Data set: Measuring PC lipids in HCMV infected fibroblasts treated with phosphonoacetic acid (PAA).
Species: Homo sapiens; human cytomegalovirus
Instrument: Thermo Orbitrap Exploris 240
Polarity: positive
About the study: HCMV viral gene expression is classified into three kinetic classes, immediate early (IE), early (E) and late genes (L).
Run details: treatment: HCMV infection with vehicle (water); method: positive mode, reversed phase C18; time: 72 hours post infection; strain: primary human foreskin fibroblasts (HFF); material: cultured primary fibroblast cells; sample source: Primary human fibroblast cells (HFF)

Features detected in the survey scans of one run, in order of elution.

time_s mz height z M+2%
465 820.587 3.6e5 - -
465 1560.127 2.9e5 - -
466 858.599 4.7e5 - -
466 821.589 4.7e5 - -
467 796.524 7.7e5 1 -
467 853.680 5.3e5 - -
467 1278.911 5.0e5 - -
467 790.513 3.1e5 - -
467 1504.111 3.0e5 - -
468 742.539 2.6e5 - -
468 932.558 2.5e5 - -
468 367.376 1.8e5 - -
469 772.524 4.4e5 - -
469 829.679 2.3e5 - -
470 844.605 6.2e5 - -
470 816.551 4.5e5 1 -
470 237.164 3.3e5 - -
470 202.180 2.3e5 - -
471 782.605 8.5e5 - -
471 1160.801 3.2e5 - -
471 839.663 2.6e5 - -
472 801.560 5.0e5 - -
472 723.600 3.8e5 - -
472 628.551 3.8e5 - -
472 1545.108 2.5e5 - -
472 1551.115 2.2e5 - -
473 807.635 7.6e5 1 -
473 968.701 7.6e5 1 -
473 586.504 6.7e5 - -
473 1522.115 6.4e5 1 -
473 871.690 5.9e5 - -
473 759.609 5.2e5 - -
473 808.526 4.8e5 1 -
473 857.675 4.3e5 - -
473 814.533 4.2e5 - -
473 564.426 2.7e5 - -
474 805.641 7.7e5 - -
474 819.659 7.2e5 1 -
474 653.656 6.7e5 - -
474 822.658 4.6e5 1 -
474 1521.107 4.1e5 - -
474 629.551 3.8e5 - -
474 802.574 3.3e5 - -
474 704.580 3.1e5 - -
474 1535.109 3.0e5 1 -
474 590.433 3.0e5 - -
475 452.364 7.1e5 - -
475 1542.148 6.2e5 1 -
475 1562.114 5.0e5 - -
475 1122.787 5.0e5 - -
475 1548.129 3.4e5 - -
475 692.522 2.5e5 - -
475 926.507 2.4e5 - -
476 790.533 7.7e5 1 -
476 909.786 4.8e5 - -
476 867.739 3.2e5 - -
476 1388.883 3.2e5 - -
476 1554.139 3.1e5 - -
476 856.653 2.5e5 - -
476 704.523 2.4e5 - -
477 1010.691 7.7e5 - -
477 600.556 6.3e5 - -
477 845.610 4.5e5 - -
477 784.559 2.4e5 - -
477 800.557 9.2e5 - -
477 523.472 4.2e5 - -
477 563.465 3.5e5 - -
477 850.571 2.9e5 - -
478 523.520 4.2e5 - -
478 775.632 3.6e5 - -
478 904.562 2.5e5 - -
478 1556.160 2.1e5 - -
479 532.340 6.3e5 - -
479 849.626 3.5e5 1 -
479 761.652 3.4e5 - -
479 256.046 2.4e5 - -
479 430.389 2.0e5 - -
480 878.586 4.8e5 - -
480 202.180 3.1e5 - -
481 796.666 9.1e5 - -
481 806.568 7.2e5 1 -
481 818.647 6.8e5 - -
481 784.620 6.7e5 1 -
481 896.578 2.9e5 - -
481 219.174 2.8e5 - -
481 1600.217 2.5e5 - -
481 532.436 2.4e5 - -
481 834.241 1.6e5 - -
482 832.654 8.5e5 - -
482 811.100 5.5e5 - -
482 889.736 4.0e5 - -
482 800.108 4.0e5 - -
482 868.556 4.0e5 - -
482 962.546 3.8e5 - -
482 592.566 3.3e5 - -
483 827.635 6.4e5 - -
483 654.603 4.8e5 - -
483 773.652 4.4e5 1 -
483 1542.183 3.9e5 - -
483 804.590 3.9e5 - -
483 257.187 3.2e5 - -
483 875.721 2.5e5 - -
484 668.618 7.5e5 1 -
484 626.571 7.5e5 1 -
484 895.576 4.7e5 - -
484 640.587 4.4e5 1 -
484 549.487 3.8e5 - -
484 948.582 3.5e5 - -
484 508.340 3.2e5 - -
484 855.695 3.1e5 - -
484 504.308 2.8e5 - -
484 605.454 2.2e5 - -
485 704.558 7.3e5 - -
485 821.651 4.5e5 - -
485 865.653 3.8e5 - -
485 861.617 3.6e5 - -
485 313.274 2.3e5 - -
486 822.599 8.7e5 1 -
486 1174.758 5.8e5 1 -
486 589.480 4.8e5 - -
486 480.309 4.3e5 - -
486 618.581 2.9e5 - -
486 813.549 2.2e5 - -
486 720.553 2.1e5 - -
487 257.267 6.7e5 - -
488 852.588 3.9e5 - -
489 668.667 5.2e5 - -
490 822.578 8.9e5 - -
490 1162.818 8.5e5 1 -
490 871.648 7.9e5 - -
490 804.604 7.5e5 1 -
490 694.496 7.2e5 - -
490 1075.712 6.2e5 - -
490 862.648 5.9e5 - -
490 972.588 5.9e5 1 -
490 816.606 5.8e5 - -
490 607.390 5.6e5 - -
490 792.567 5.5e5 - -
490 581.561 5.4e5 - -
490 892.657 5.2e5 - -
490 761.622 4.9e5 - -
490 837.685 4.8e5 1 -
490 762.526 4.2e5 - -
491 843.739 7.2e5 - -
491 774.539 6.6e5 - -
491 762.559 6.1e5 - -
491 812.542 5.3e5 - -
491 819.516 4.3e5 - -
492 857.755 6.3e5 - -
492 766.657 6.2e5 - -
492 587.548 5.9e5 - -
492 694.634 4.5e5 - -
492 615.496 3.4e5 - -
493 610.540 9.0e5 1 -
493 680.666 5.0e5 - -
494 760.619 8.6e5 - -
494 864.651 8.0e5 1 -
494 846.622 5.8e5 - -
494 842.563 3.8e5 - -
494 769.554 3.0e5 - -
494 844.606 2.5e5 - -
494 596.609 2.1e5 - -
495 1642.337 8.6e5 1 -
495 825.685 5.2e5 1 -
495 648.629 4.4e5 - -
495 630.619 4.0e5 - -
495 968.638 3.6e5 - -
495 854.719 3.1e5 - -
495 1223.944 2.7e5 - -
495 718.537 2.3e5 - -
496 506.420 1.3e5 - -
497 735.573 2.3e5 - -
497 759.607 2.0e5 - -
497 770.571 1.9e5 - -
498 778.573 5.1e5 1 -
498 824.615 4.7e5 - -
498 800.554 2.2e5 - -
498 682.635 2.1e5 - -
498 945.625 2.1e5 1 -
498 825.622 4.5e5 - -
498 660.556 4.0e5 1 -
498 436.325 3.1e5 - -
498 644.597 3.1e5 1 -
498 436.342 2.5e5 - -
498 367.377 2.4e5 - -
498 785.652 2.4e5 - -
498 702.603 2.2e5 - -
498 598.540 1.9e5 - -
498 640.587 1.5e5 - -
498 226.199 1.1e5 - -
499 1033.824 4.0e5 1 -
499 1075.871 4.0e5 - -
499 903.653 3.6e5 1 -
499 1013.710 3.1e5 - -
499 890.663 3.0e5 1 -
499 1012.706 2.6e5 - -
499 987.615 2.4e5 - -
499 202.180 2.1e5 - -
499 564.426 1.8e5 - -
499 578.441 1.7e5 - -
